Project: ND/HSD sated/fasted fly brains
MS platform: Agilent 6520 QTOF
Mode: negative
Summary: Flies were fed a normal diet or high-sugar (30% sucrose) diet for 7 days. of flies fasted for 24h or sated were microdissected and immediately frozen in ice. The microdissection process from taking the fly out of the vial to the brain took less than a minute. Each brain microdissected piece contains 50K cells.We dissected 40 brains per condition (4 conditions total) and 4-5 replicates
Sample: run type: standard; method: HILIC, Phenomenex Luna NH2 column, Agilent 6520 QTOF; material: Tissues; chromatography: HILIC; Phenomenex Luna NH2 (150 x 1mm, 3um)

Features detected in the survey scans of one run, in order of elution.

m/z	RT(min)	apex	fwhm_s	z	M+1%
398.862	30.87	1.1e3	57	-	-
1031.980	30.87	7.7e2	72	-	-
257.925	30.88	6.6e2	37	-	-
141.016	30.88	6.1e2	25	-	-
552.815	30.90	5.9e2	5	-	-
139.009	30.92	1.0e3	15	-	-
209.934	30.92	9.5e2	57	-	-
372.866	30.93	8.0e2	36	-	-
194.936	30.93	7.9e2	14	-	-
227.198	30.95	7.8e2	10	-	-
533.811	30.95	6.2e2	43	-	-
350.110	30.95	5.3e2	18	-	-
110.977	30.95	5.3e2	15	-	-
138.936	30.97	7.1e2	35	-	-
116.962	30.97	6.4e2	31	-	-
214.913	30.98	1.2e3	77	-	-
196.905	31.00	9.1e2	14	-	-
969.002	31.00	7.0e2	39	-	-
289.905	31.00	6.8e2	8	-	-
356.993	31.02	5.3e2	9	-	-
386.818	31.02	4.8e2	20	-	-
397.864	31.03	1.3e3	104	-	-
199.170	31.03	9.8e2	50	-	-
168.963	31.03	6.9e2	78	-	-
351.097	31.03	6.3e2	24	-	-
356.848	31.03	4.9e2	9	-	-
253.018	31.05	1.2e3	9	-	-
115.076	31.05	9.4e2	29	-	-
1042.043	31.05	7.7e2	69	-	-
256.236	31.05	7.1e2	11	-	-
112.985	31.05	6.5e2	38	-	-
552.816	31.05	5.9e2	26	-	-
263.041	31.05	5.8e2	16	-	-
881.022	31.05	5.1e2	25	-	-
431.833	31.05	4.9e2	17	-	-
490.800	31.07	1.1e3	48	-	-
794.010	31.07	5.8e2	37	-	-
177.041	31.08	1.3e3	57	-	-
173.076	31.08	8.0e2	97	-	-
271.083	31.08	5.9e2	21	-	-
